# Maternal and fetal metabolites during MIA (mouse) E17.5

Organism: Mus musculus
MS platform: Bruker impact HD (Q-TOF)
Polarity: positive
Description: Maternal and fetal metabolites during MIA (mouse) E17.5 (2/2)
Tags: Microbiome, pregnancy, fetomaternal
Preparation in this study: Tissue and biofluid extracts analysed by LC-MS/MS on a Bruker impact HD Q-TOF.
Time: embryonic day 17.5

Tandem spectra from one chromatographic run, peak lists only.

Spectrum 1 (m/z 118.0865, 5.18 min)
| m/z | rel. int. |
|---|---|
| 76.932 | 61 |
| 118.086 | 999 |

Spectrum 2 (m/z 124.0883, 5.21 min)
| m/z | rel. int. |
|---|---|
| 80.051 | 178 |
| 84.962 | 178 |
| 98.099 | 104 |
| 115.964 | 510 |
| 116.972 | 141 |
| 124.086 | 999 |

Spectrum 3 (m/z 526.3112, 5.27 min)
| m/z | rel. int. |
|---|---|
| 81.069 | 59 |
| 85.103 | 41 |
| 98.062 | 64 |
| 104.106 | 45 |
| 105.116 | 54 |
| 117.064 | 40 |
| 184.075 | 387 |
| 255.179 | 52 |
| 262.176 | 41 |
| 267.257 | 46 |
| 270.868 | 38 |
| 339.290 | 159 |
| 341.303 | 999 |
| 342.311 | 186 |
| 343.317 | 92 |
| 355.307 | 45 |
| 465.241 | 116 |
| 522.236 | 52 |
| 523.218 | 40 |
| 523.365 | 41 |
| 524.240 | 54 |
| 524.371 | 288 |

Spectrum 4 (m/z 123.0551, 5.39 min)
| m/z | rel. int. |
|---|---|
| 97.027 | 93 |
| 106.029 | 56 |
| 113.961 | 51 |
| 123.057 | 999 |

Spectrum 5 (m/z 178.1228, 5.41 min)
| m/z | rel. int. |
|---|---|
| 91.053 | 296 |
| 119.050 | 180 |
| 141.947 | 76 |
| 146.039 | 108 |
| 155.974 | 123 |
| 160.045 | 76 |
| 178.119 | 999 |

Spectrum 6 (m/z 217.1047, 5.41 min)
| m/z | rel. int. |
|---|---|
| 127.974 | 82 |
| 168.979 | 105 |
| 174.961 | 110 |
| 177.006 | 68 |
| 194.943 | 59 |
| 217.107 | 999 |

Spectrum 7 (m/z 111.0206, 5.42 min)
| m/z | rel. int. |
|---|---|
| 78.000 | 169 |
| 87.006 | 634 |
| 88.004 | 777 |
| 96.009 | 486 |
| 97.011 | 999 |
| 97.031 | 132 |
| 98.010 | 217 |
| 99.013 | 360 |
| 104.955 | 159 |
| 106.013 | 639 |
| 106.131 | 58 |

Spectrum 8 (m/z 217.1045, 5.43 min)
| m/z | rel. int. |
|---|---|
| 80.947 | 71 |
| 96.112 | 43 |
| 135.924 | 231 |
| 151.941 | 96 |
| 165.011 | 74 |
| 169.940 | 80 |
| 174.953 | 86 |
| 194.992 | 99 |
| 198.135 | 99 |
| 217.106 | 999 |

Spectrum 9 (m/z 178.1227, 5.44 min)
| m/z | rel. int. |
|---|---|
| 91.055 | 99 |
| 128.964 | 89 |
| 149.017 | 77 |
| 153.934 | 61 |
| 161.104 | 121 |
| 165.979 | 54 |
| 178.124 | 999 |

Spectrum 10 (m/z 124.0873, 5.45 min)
| m/z | rel. int. |
|---|---|
| 84.960 | 176 |
| 124.086 | 999 |

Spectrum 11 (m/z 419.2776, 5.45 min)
| m/z | rel. int. |
|---|---|
| 155.009 | 58 |
| 157.061 | 64 |
| 179.095 | 100 |
| 185.133 | 64 |
| 194.927 | 93 |
| 205.130 | 87 |
| 252.900 | 77 |
| 279.810 | 71 |
| 296.246 | 71 |
| 330.075 | 64 |
| 374.826 | 71 |
| 375.810 | 77 |
| 377.006 | 110 |
| 394.109 | 64 |
| 397.863 | 61 |
| 398.013 | 90 |
| 408.753 | 77 |
| 411.821 | 71 |
| 414.030 | 87 |
| 416.293 | 74 |
| 417.012 | 74 |
| 419.272 | 999 |

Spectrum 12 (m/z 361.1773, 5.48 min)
| m/z | rel. int. |
|---|---|
| 80.948 | 66 |
| 83.024 | 158 |
| 117.960 | 99 |
| 140.067 | 73 |
| 142.030 | 70 |
| 152.052 | 147 |
| 163.081 | 125 |
| 164.077 | 95 |
| 164.988 | 66 |
| 178.871 | 59 |
| 184.866 | 77 |
| 189.086 | 107 |
| 209.041 | 73 |
| 273.123 | 81 |
| 287.001 | 77 |
| 318.942 | 73 |
| 331.142 | 77 |
| 337.089 | 62 |
| 350.086 | 70 |
| 354.874 | 103 |
| 359.247 | 81 |
| 361.175 | 999 |

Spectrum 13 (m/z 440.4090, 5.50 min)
| m/z | rel. int. |
|---|---|
| 123.117 | 44 |
| 147.114 | 36 |
| 149.057 | 46 |
| 172.064 | 40 |
| 192.965 | 44 |
| 232.877 | 36 |
| 273.105 | 42 |
| 283.264 | 152 |
| 300.297 | 72 |
| 318.758 | 28 |
| 334.992 | 36 |
| 340.318 | 276 |
| 341.309 | 33 |
| 344.886 | 30 |
| 355.214 | 33 |
| 366.330 | 36 |
| 375.017 | 49 |
| 401.768 | 32 |
| 402.940 | 30 |
| 405.836 | 48 |
| 438.364 | 37 |
| 440.412 | 999 |

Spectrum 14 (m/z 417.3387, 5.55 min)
| m/z | rel. int. |
|---|---|
| 133.103 | 116 |
| 135.121 | 116 |
| 145.099 | 162 |
| 145.121 | 245 |
| 229.195 | 176 |
| 246.005 | 125 |
| 254.912 | 130 |
| 255.215 | 250 |
| 271.192 | 157 |
| 276.103 | 130 |
| 298.962 | 157 |
| 310.922 | 116 |
| 317.250 | 111 |
| 355.908 | 125 |
| 376.844 | 111 |
| 377.917 | 120 |
| 394.879 | 143 |
| 395.966 | 111 |
| 397.252 | 120 |
| 399.326 | 139 |
| 402.276 | 139 |
| 417.336 | 999 |

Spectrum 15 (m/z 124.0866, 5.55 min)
| m/z | rel. int. |
|---|---|
| 93.895 | 91 |
| 124.089 | 999 |

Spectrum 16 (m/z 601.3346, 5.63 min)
| m/z | rel. int. |
|---|---|
| 104.105 | 26 |
| 155.010 | 52 |
| 184.073 | 117 |
| 201.051 | 21 |
| 261.038 | 23 |
| 335.074 | 94 |
| 341.305 | 999 |
| 342.308 | 218 |
| 343.306 | 36 |
| 421.282 | 23 |
| 436.226 | 23 |
| 489.542 | 30 |
| 509.035 | 23 |
| 536.567 | 25 |
| 562.271 | 21 |
| 565.309 | 60 |
| 583.327 | 223 |
| 584.322 | 90 |
| 601.335 | 39 |

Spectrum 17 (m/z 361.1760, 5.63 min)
| m/z | rel. int. |
|---|---|
| 79.052 | 107 |
| 81.069 | 92 |
| 129.071 | 80 |
| 131.085 | 69 |
| 159.002 | 103 |
| 162.907 | 114 |
| 163.080 | 76 |
| 172.950 | 130 |
| 189.171 | 153 |
| 211.133 | 95 |
| 211.196 | 95 |
| 215.123 | 111 |
| 246.011 | 72 |
| 262.965 | 95 |
| 321.245 | 69 |
| 329.151 | 248 |
| 338.155 | 76 |
| 341.844 | 114 |
| 342.240 | 99 |
| 355.108 | 195 |
| 359.145 | 88 |
| 361.177 | 999 |

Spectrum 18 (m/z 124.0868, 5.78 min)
| m/z | rel. int. |
|---|---|
| 123.055 | 999 |
| 123.114 | 39 |
| 123.963 | 50 |
| 124.039 | 114 |
| 124.062 | 94 |
| 124.088 | 548 |

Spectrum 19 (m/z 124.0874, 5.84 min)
| m/z | rel. int. |
|---|---|
| 80.047 | 331 |
| 83.061 | 122 |
| 102.959 | 107 |
| 115.963 | 341 |
| 120.973 | 168 |
| 124.086 | 999 |

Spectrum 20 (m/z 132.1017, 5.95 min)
| m/z | rel. int. |
|---|---|
| 86.097 | 802 |
| 101.008 | 47 |
| 111.020 | 210 |
| 113.960 | 103 |
| 121.021 | 120 |
| 121.972 | 214 |
| 132.100 | 999 |

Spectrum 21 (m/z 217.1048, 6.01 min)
| m/z | rel. int. |
|---|---|
| 115.037 | 90 |
| 147.078 | 86 |
| 153.938 | 55 |
| 168.902 | 212 |
| 173.966 | 161 |
| 199.045 | 55 |
| 217.102 | 999 |

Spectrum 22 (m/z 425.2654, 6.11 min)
| m/z | rel. int. |
|---|---|
| 85.101 | 45 |
| 109.064 | 63 |
| 121.091 | 37 |
| 123.037 | 55 |
| 145.099 | 58 |
| 156.087 | 47 |
| 184.073 | 58 |
| 235.070 | 63 |
| 245.062 | 60 |
| 253.277 | 37 |
| 286.788 | 97 |
| 295.953 | 37 |
| 353.841 | 92 |
| 368.734 | 55 |
| 379.770 | 89 |
| 417.848 | 53 |
| 422.751 | 84 |
| 423.188 | 82 |
| 425.267 | 999 |

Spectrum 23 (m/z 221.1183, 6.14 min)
| m/z | rel. int. |
|---|---|
| 80.057 | 90 |
| 93.071 | 72 |
| 107.081 | 90 |
| 108.925 | 68 |
| 121.097 | 93 |
| 123.105 | 68 |
| 131.002 | 165 |
| 133.038 | 109 |
| 137.965 | 72 |
| 145.062 | 75 |
| 149.015 | 125 |
| 155.938 | 68 |
| 159.117 | 75 |
| 159.970 | 59 |
| 175.099 | 140 |
| 185.039 | 72 |
| 196.990 | 96 |
| 211.109 | 78 |
| 221.120 | 999 |

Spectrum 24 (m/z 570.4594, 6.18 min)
| m/z | rel. int. |
|---|---|
| 89.058 | 245 |
| 133.088 | 299 |
| 177.108 | 118 |
| 184.076 | 124 |
| 297.172 | 75 |
| 316.936 | 70 |
| 327.108 | 98 |
| 327.199 | 118 |
| 335.005 | 82 |
| 343.695 | 75 |
| 345.084 | 70 |
| 351.218 | 95 |
| 359.396 | 75 |
| 371.222 | 270 |
| 373.299 | 70 |
| 387.747 | 77 |
| 466.865 | 75 |
| 511.967 | 100 |
| 540.498 | 80 |
| 563.017 | 85 |
| 568.351 | 72 |
| 570.457 | 999 |

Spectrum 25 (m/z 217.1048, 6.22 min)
| m/z | rel. int. |
|---|---|
| 83.086 | 126 |
| 88.971 | 100 |
| 107.084 | 130 |
| 119.087 | 130 |
| 125.099 | 130 |
| 131.087 | 153 |
| 147.997 | 77 |
| 153.000 | 107 |
| 153.971 | 100 |
| 154.025 | 84 |
| 154.995 | 88 |
| 164.962 | 77 |
| 164.982 | 92 |
| 167.010 | 100 |
| 168.950 | 69 |
| 176.067 | 107 |
| 177.019 | 100 |
| 180.078 | 50 |
| 209.027 | 92 |
| 217.104 | 999 |

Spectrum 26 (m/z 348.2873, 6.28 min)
| m/z | rel. int. |
|---|---|
| 86.117 | 92 |
| 89.062 | 132 |
| 110.038 | 75 |
| 115.034 | 119 |
| 123.052 | 158 |
| 135.001 | 79 |
| 137.132 | 141 |
| 151.078 | 101 |
| 151.096 | 123 |
| 156.816 | 66 |
| 167.960 | 66 |
| 198.848 | 119 |
| 217.897 | 101 |
| 235.869 | 62 |
| 266.909 | 79 |
| 288.931 | 141 |
| 303.226 | 75 |
| 305.069 | 53 |
| 312.852 | 88 |
| 346.216 | 119 |
| 348.284 | 999 |

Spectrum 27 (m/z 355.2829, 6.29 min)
| m/z | rel. int. |
|---|---|
| 99.064 | 137 |
| 111.117 | 67 |
| 124.088 | 74 |
| 126.139 | 84 |
| 136.024 | 84 |
| 140.990 | 58 |
| 148.084 | 62 |
| 157.082 | 62 |
| 170.111 | 77 |
| 191.001 | 58 |
| 206.001 | 82 |
| 231.004 | 70 |
| 245.234 | 113 |
| 263.243 | 86 |
| 266.273 | 67 |
| 307.133 | 79 |
| 331.303 | 180 |
| 333.311 | 103 |
| 334.035 | 72 |
| 353.067 | 58 |
| 353.198 | 67 |
| 355.280 | 999 |

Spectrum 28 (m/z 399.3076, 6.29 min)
| m/z | rel. int. |
|---|---|
| 93.986 | 32 |
| 134.970 | 51 |
| 171.989 | 62 |
| 209.122 | 49 |
| 210.041 | 28 |
| 212.983 | 42 |
| 237.896 | 55 |
| 241.992 | 32 |
| 243.911 | 51 |
| 258.022 | 35 |
| 285.057 | 60 |
| 306.996 | 60 |
| 311.305 | 69 |
| 336.980 | 51 |
| 338.222 | 104 |
| 341.186 | 69 |
| 342.178 | 25 |
| 356.162 | 39 |
| 399.306 | 999 |

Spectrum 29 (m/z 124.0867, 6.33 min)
| m/z | rel. int. |
|---|---|
| 123.053 | 999 |
| 123.113 | 101 |
| 123.952 | 74 |
| 124.069 | 114 |
| 124.087 | 310 |

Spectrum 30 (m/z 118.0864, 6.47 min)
| m/z | rel. int. |
|---|---|
| 101.059 | 95 |
| 104.939 | 70 |
| 118.088 | 999 |

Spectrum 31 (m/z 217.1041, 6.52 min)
| m/z | rel. int. |
|---|---|
| 128.983 | 59 |
| 151.943 | 142 |
| 166.986 | 71 |
| 174.958 | 68 |
| 207.076 | 65 |
| 217.104 | 999 |

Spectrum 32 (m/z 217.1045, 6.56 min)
| m/z | rel. int. |
|---|---|
| 126.965 | 75 |
| 133.931 | 197 |
| 161.913 | 72 |
| 169.993 | 75 |
| 173.094 | 129 |
| 174.954 | 68 |
| 174.991 | 82 |
| 175.959 | 97 |
| 177.005 | 61 |
| 192.905 | 79 |
| 212.263 | 54 |
| 217.104 | 999 |

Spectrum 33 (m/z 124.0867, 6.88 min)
| m/z | rel. int. |
|---|---|
| 123.035 | 88 |
| 123.055 | 999 |
| 123.094 | 206 |
| 124.037 | 172 |
| 124.085 | 695 |

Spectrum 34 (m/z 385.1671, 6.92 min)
| m/z | rel. int. |
|---|---|
| 140.983 | 620 |
| 142.997 | 549 |
| 167.034 | 401 |
| 169.019 | 457 |
| 170.996 | 485 |
| 176.986 | 556 |
| 183.031 | 760 |
| 186.989 | 521 |
| 189.005 | 767 |
| 191.001 | 676 |
| 193.015 | 422 |
| 199.000 | 626 |
| 201.007 | 457 |
| 207.028 | 479 |
| 209.025 | 450 |
| 215.022 | 521 |
| 230.995 | 401 |
| 231.074 | 471 |
| 233.027 | 373 |
| 237.041 | 507 |
| 249.041 | 373 |
| 383.169 | 999 |

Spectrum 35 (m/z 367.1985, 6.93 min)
| m/z | rel. int. |
|---|---|
| 79.056 | 47 |
| 115.077 | 49 |
| 121.093 | 47 |
| 133.034 | 51 |
| 133.100 | 51 |
| 135.115 | 52 |
| 145.097 | 51 |
| 157.079 | 45 |
| 159.007 | 52 |
| 173.031 | 43 |
| 182.131 | 43 |
| 193.095 | 51 |
| 215.030 | 54 |
| 233.147 | 56 |
| 237.075 | 56 |
| 247.107 | 56 |
| 267.092 | 41 |
| 277.107 | 41 |
| 365.142 | 56 |
| 365.270 | 43 |
| 365.339 | 56 |
| 367.193 | 999 |

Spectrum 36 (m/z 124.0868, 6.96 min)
| m/z | rel. int. |
|---|---|
| 79.057 | 99 |
| 124.087 | 999 |

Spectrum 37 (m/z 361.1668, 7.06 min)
| m/z | rel. int. |
|---|---|
| 140.983 | 281 |
| 143.000 | 249 |
| 151.006 | 216 |
| 154.998 | 162 |
| 163.987 | 143 |
| 169.017 | 295 |
| 181.032 | 174 |
| 185.012 | 225 |
| 189.003 | 253 |
| 193.018 | 169 |
| 197.044 | 143 |
| 201.001 | 202 |
| 203.023 | 253 |
| 209.011 | 183 |
| 211.022 | 295 |
| 229.038 | 324 |
| 231.034 | 169 |
| 237.044 | 206 |
| 265.078 | 188 |
| 266.074 | 171 |
| 359.165 | 467 |
| 361.167 | 999 |

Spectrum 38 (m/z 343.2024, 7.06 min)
| m/z | rel. int. |
|---|---|
| 149.024 | 384 |
| 163.084 | 480 |
| 165.112 | 346 |
| 167.106 | 480 |
| 185.128 | 423 |
| 189.164 | 346 |
| 197.046 | 404 |
| 197.081 | 480 |
| 207.143 | 615 |
| 220.890 | 442 |
| 221.154 | 384 |
| 243.210 | 538 |
| 244.982 | 423 |
| 247.131 | 404 |
| 255.118 | 365 |
| 277.209 | 596 |
| 287.212 | 461 |
| 287.241 | 711 |
| 305.264 | 653 |
| 328.307 | 404 |
| 341.193 | 596 |
| 341.252 | 999 |

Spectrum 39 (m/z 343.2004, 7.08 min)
| m/z | rel. int. |
|---|---|
| 119.091 | 70 |
| 133.106 | 55 |
| 151.042 | 64 |
| 159.033 | 93 |
| 161.094 | 70 |
| 161.134 | 102 |
| 165.019 | 55 |
| 175.142 | 88 |
| 176.149 | 58 |
| 183.031 | 61 |
| 185.138 | 79 |
| 217.074 | 55 |
| 223.168 | 79 |
| 245.073 | 70 |
| 261.105 | 58 |
| 287.236 | 196 |
| 305.137 | 99 |
| 306.127 | 67 |
| 306.242 | 91 |
| 325.154 | 70 |
| 341.192 | 61 |
| 343.196 | 999 |

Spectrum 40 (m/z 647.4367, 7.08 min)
| m/z | rel. int. |
|---|---|
| 105.072 | 22 |
| 211.063 | 23 |
| 343.195 | 999 |
| 344.199 | 200 |
| 345.204 | 26 |
| 361.205 | 484 |
| 362.210 | 144 |
| 363.212 | 35 |
| 647.439 | 41 |

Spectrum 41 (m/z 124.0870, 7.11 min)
| m/z | rel. int. |
|---|---|
| 113.961 | 89 |
| 124.086 | 999 |

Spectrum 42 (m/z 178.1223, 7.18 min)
| m/z | rel. int. |
|---|---|
| 92.978 | 34 |
| 119.048 | 277 |
| 135.088 | 78 |
| 142.104 | 78 |
| 153.939 | 75 |
| 178.120 | 999 |

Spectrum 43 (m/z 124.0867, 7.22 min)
| m/z | rel. int. |
|---|---|
| 79.018 | 72 |
| 107.059 | 89 |
| 115.966 | 106 |
| 124.088 | 999 |

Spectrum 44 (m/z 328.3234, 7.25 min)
| m/z | rel. int. |
|---|---|
| 97.028 | 148 |
| 109.097 | 105 |
| 161.132 | 105 |
| 163.117 | 109 |
| 182.977 | 131 |
| 203.177 | 175 |
| 207.132 | 188 |
| 233.902 | 74 |
| 247.175 | 92 |
| 261.892 | 105 |
| 262.908 | 83 |
| 263.860 | 70 |
| 268.267 | 109 |
| 268.894 | 131 |
| 279.901 | 113 |
| 286.969 | 240 |
| 289.141 | 79 |
| 291.026 | 87 |
| 300.960 | 92 |
| 310.303 | 305 |
| 326.374 | 96 |
| 328.321 | 999 |

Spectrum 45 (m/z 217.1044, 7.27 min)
| m/z | rel. int. |
|---|---|
| 90.979 | 87 |
| 99.081 | 47 |
| 121.102 | 94 |
| 133.934 | 84 |
| 135.923 | 54 |
| 153.933 | 108 |
| 155.934 | 44 |
| 174.900 | 131 |
| 176.954 | 57 |
| 192.970 | 108 |
| 193.975 | 57 |
| 207.984 | 91 |
| 217.104 | 999 |

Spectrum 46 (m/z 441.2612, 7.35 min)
| m/z | rel. int. |
|---|---|
| 88.038 | 111 |
| 121.096 | 63 |
| 185.155 | 74 |
| 192.872 | 81 |
| 219.022 | 92 |
| 230.109 | 104 |
| 241.881 | 107 |
| 247.046 | 74 |
| 254.840 | 92 |
| 331.214 | 96 |
| 332.784 | 85 |
| 341.255 | 59 |
| 370.918 | 52 |
| 380.818 | 59 |
| 380.913 | 67 |
| 400.100 | 166 |
| 400.271 | 74 |
| 421.776 | 78 |
| 423.194 | 89 |
| 441.264 | 999 |

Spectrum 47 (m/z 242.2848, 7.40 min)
| m/z | rel. int. |
|---|---|
| 82.026 | 114 |
| 155.952 | 218 |
| 208.055 | 82 |
| 236.922 | 118 |
| 242.289 | 999 |

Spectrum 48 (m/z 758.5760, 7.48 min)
| m/z | rel. int. |
|---|---|
| 120.092 | 24 |
| 184.073 | 999 |
| 522.354 | 25 |
| 758.566 | 279 |

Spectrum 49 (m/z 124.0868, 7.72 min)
| m/z | rel. int. |
|---|---|
| 108.061 | 62 |
| 124.087 | 999 |

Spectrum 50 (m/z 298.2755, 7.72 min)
| m/z | rel. int. |
|---|---|
| 83.050 | 34 |
| 84.958 | 36 |
| 85.101 | 194 |
| 95.088 | 66 |
| 96.089 | 44 |
| 99.117 | 32 |
| 111.074 | 66 |
| 111.121 | 40 |
| 121.024 | 44 |
| 167.148 | 35 |
| 174.902 | 34 |
| 191.147 | 35 |
| 210.885 | 36 |
| 219.866 | 42 |
| 239.190 | 35 |
| 239.236 | 421 |
| 240.241 | 107 |
| 241.242 | 51 |
| 257.247 | 999 |
| 258.252 | 270 |
| 275.259 | 270 |
| 276.262 | 94 |

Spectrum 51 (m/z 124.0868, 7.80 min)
| m/z | rel. int. |
|---|---|
| 96.043 | 79 |
| 113.039 | 58 |
| 124.089 | 999 |

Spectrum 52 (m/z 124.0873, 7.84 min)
| m/z | rel. int. |
|---|---|
| 84.937 | 85 |
| 124.086 | 999 |

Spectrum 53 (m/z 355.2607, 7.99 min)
| m/z | rel. int. |
|---|---|
| 132.989 | 18 |
| 147.083 | 21 |
| 187.997 | 14 |
| 201.865 | 15 |
| 209.111 | 23 |
| 227.128 | 14 |
| 255.210 | 18 |
| 276.088 | 12 |
| 304.046 | 25 |
| 311.818 | 17 |
| 319.944 | 12 |
| 331.303 | 51 |
| 332.309 | 14 |
| 333.301 | 14 |
| 339.274 | 14 |
| 341.707 | 22 |
| 350.319 | 14 |
| 353.161 | 25 |
| 353.194 | 13 |
| 353.279 | 165 |
| 353.311 | 32 |
| 355.259 | 999 |

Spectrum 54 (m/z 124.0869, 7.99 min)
| m/z | rel. int. |
|---|---|
| 123.055 | 878 |
| 123.089 | 89 |
| 124.038 | 60 |
| 124.055 | 102 |
| 124.087 | 999 |

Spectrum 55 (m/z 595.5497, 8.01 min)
| m/z | rel. int. |
|---|---|
| 95.087 | 29 |
| 133.063 | 21 |
| 147.104 | 22 |
| 177.162 | 29 |
| 187.082 | 25 |
| 265.259 | 32 |
| 273.239 | 30 |
| 323.061 | 22 |
| 323.237 | 24 |
| 325.255 | 25 |
| 331.307 | 26 |
| 333.137 | 22 |
| 340.657 | 36 |
| 343.266 | 46 |
| 427.155 | 33 |
| 428.149 | 23 |
| 559.148 | 22 |
| 577.533 | 119 |
| 578.531 | 43 |
| 578.567 | 31 |
| 586.143 | 26 |
| 595.548 | 999 |

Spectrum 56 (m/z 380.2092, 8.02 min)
| m/z | rel. int. |
|---|---|
| 140.998 | 108 |
| 142.977 | 134 |
| 154.998 | 137 |
| 185.015 | 212 |
| 187.005 | 108 |
| 189.007 | 418 |
| 190.009 | 150 |
| 195.047 | 124 |
| 203.020 | 248 |
| 217.038 | 225 |
| 225.037 | 127 |
| 227.056 | 134 |
| 262.814 | 114 |
| 291.161 | 101 |
| 338.167 | 104 |
| 339.181 | 620 |
| 341.180 | 284 |
| 357.192 | 999 |
| 358.190 | 101 |
| 359.193 | 215 |
| 378.246 | 297 |
| 380.208 | 111 |

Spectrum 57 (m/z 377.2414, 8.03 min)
| m/z | rel. int. |
|---|---|
| 101.056 | 98 |
| 149.095 | 71 |
| 174.994 | 144 |
| 176.060 | 71 |
| 179.013 | 64 |
| 179.095 | 107 |
| 183.217 | 88 |
| 189.007 | 166 |
| 192.080 | 83 |
| 199.027 | 195 |
| 203.021 | 164 |
| 209.085 | 66 |
| 212.038 | 81 |
| 217.031 | 98 |
| 234.256 | 107 |
| 259.103 | 73 |
| 261.115 | 61 |
| 303.078 | 76 |
| 334.279 | 103 |
| 339.191 | 249 |
| 357.191 | 327 |
| 377.242 | 999 |

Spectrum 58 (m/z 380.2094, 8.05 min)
| m/z | rel. int. |
|---|---|
| 140.984 | 173 |
| 151.005 | 177 |
| 157.016 | 181 |
| 170.994 | 208 |
| 174.991 | 472 |
| 176.987 | 138 |
| 185.010 | 193 |
| 189.005 | 381 |
| 190.007 | 173 |
| 199.026 | 173 |
| 200.994 | 220 |
| 203.024 | 252 |
| 206.914 | 134 |
| 217.041 | 169 |
| 241.075 | 145 |
| 245.067 | 134 |
| 334.133 | 157 |
| 339.185 | 633 |
| 357.192 | 999 |
| 358.185 | 189 |
| 359.190 | 590 |
| 360.186 | 201 |

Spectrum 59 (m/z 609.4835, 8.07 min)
| m/z | rel. int. |
|---|---|
| 167.025 | 143 |
| 168.103 | 134 |
| 184.076 | 116 |
| 208.119 | 121 |
| 242.845 | 103 |
| 265.849 | 152 |
| 275.047 | 116 |
| 275.150 | 148 |
| 327.233 | 999 |
| 328.225 | 139 |
| 375.363 | 99 |
| 451.866 | 94 |
| 457.136 | 94 |
| 466.429 | 121 |
| 520.093 | 99 |
| 543.393 | 107 |
| 551.087 | 99 |
| 564.810 | 99 |
| 591.685 | 116 |
| 606.399 | 143 |
| 606.569 | 103 |
| 607.297 | 103 |

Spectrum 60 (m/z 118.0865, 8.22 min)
| m/z | rel. int. |
|---|---|
| 76.933 | 64 |
| 118.086 | 999 |

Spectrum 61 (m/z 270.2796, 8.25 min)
| m/z | rel. int. |
|---|---|
| 80.947 | 197 |
| 99.044 | 79 |
| 121.103 | 87 |
| 123.115 | 95 |
| 135.017 | 68 |
| 137.047 | 333 |
| 139.999 | 83 |
| 152.151 | 83 |
| 160.973 | 140 |
| 203.934 | 72 |
| 205.093 | 83 |
| 249.179 | 155 |
| 270.279 | 999 |

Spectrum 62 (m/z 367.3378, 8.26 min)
| m/z | rel. int. |
|---|---|
| 86.054 | 72 |
| 145.104 | 172 |
| 147.117 | 72 |
| 158.117 | 110 |
| 159.115 | 96 |
| 160.130 | 124 |
| 168.056 | 110 |
| 171.119 | 141 |
| 173.128 | 155 |
| 193.190 | 86 |
| 197.116 | 86 |
| 205.120 | 72 |
| 219.100 | 86 |
| 243.202 | 90 |
| 247.241 | 100 |
| 250.995 | 65 |
| 322.911 | 124 |
| 325.890 | 96 |
| 357.300 | 117 |
| 365.051 | 96 |
| 365.129 | 200 |
| 367.338 | 999 |

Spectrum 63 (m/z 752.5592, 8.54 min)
| m/z | rel. int. |
|---|---|
| 85.069 | 158 |
| 184.074 | 705 |
| 185.132 | 182 |
| 269.232 | 116 |
| 279.250 | 149 |
| 307.295 | 116 |
| 318.892 | 133 |
| 323.798 | 120 |
| 351.885 | 166 |
| 361.279 | 286 |
| 362.280 | 162 |
| 364.985 | 124 |
| 386.292 | 182 |
| 392.286 | 141 |
| 393.314 | 153 |
| 484.275 | 195 |
| 570.520 | 257 |
| 611.541 | 224 |
| 612.531 | 129 |
| 694.517 | 307 |
| 749.578 | 166 |
| 752.563 | 999 |
